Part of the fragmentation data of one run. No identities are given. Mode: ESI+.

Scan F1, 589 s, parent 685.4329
strong (>30%): 685.433
weak (<5%): 617.510

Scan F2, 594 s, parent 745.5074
strong (>30%): 325.208 327.226
medium (5-30%): 135.004 184.075 200.951 226.954 270.970 326.220 328.230 329.216 544.273 685.434 686.439
weak (<5%): 164.930

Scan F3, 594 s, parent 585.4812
strong (>30%): 303.233 304.235 305.247 329.204 331.226
medium (5-30%): 301.214 305.201 313.281 325.220 326.208 330.204 331.200 332.230 585.484

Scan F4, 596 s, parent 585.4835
strong (>30%): 303.227 329.210 331.230
medium (5-30%): 95.049 226.953 276.209 302.229 303.178 304.228 305.232 315.234 322.241 326.212 459.259

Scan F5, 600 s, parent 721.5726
strong (>30%): 439.318 721.570
medium (5-30%): 146.982 287.089 315.234 325.210 440.326 542.470 588.528 589.528 655.423 666.480 685.361 685.442

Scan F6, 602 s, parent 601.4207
strong (>30%): 233.075
medium (5-30%): 147.121 234.080 601.424
weak (<5%): 135.004 161.131 235.096

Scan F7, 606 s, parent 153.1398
strong (>30%): 153.141
medium (5-30%): 96.087 111.095 125.111
weak (<5%): 98.077 112.114 137.111

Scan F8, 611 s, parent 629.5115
strong (>30%): 347.251 629.513
medium (5-30%): 152.164 226.954 298.030 315.232 335.246 336.806 340.217 348.258 371.255 479.044 495.241 627.451

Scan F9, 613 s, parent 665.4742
strong (>30%): 315.228
medium (5-30%): 226.953 303.224 311.291 312.297 316.233 317.245 318.249 327.230
weak (<5%): 305.237

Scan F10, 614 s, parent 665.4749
strong (>30%): 315.229
medium (5-30%): 311.294 316.231 317.241 327.202 327.230 597.486

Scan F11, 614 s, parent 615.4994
strong (>30%): 331.221 615.496
medium (5-30%): 135.002 158.974 175.113 178.128 209.123 216.921 233.076 245.055 332.220 333.190 333.230 613.486

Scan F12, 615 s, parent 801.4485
strong (>30%): 158.967 226.951 315.231
medium (5-30%): 184.075 316.231
weak (<5%): 216.928 270.985 317.247

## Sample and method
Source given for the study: animalia
MS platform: maXis
Preparation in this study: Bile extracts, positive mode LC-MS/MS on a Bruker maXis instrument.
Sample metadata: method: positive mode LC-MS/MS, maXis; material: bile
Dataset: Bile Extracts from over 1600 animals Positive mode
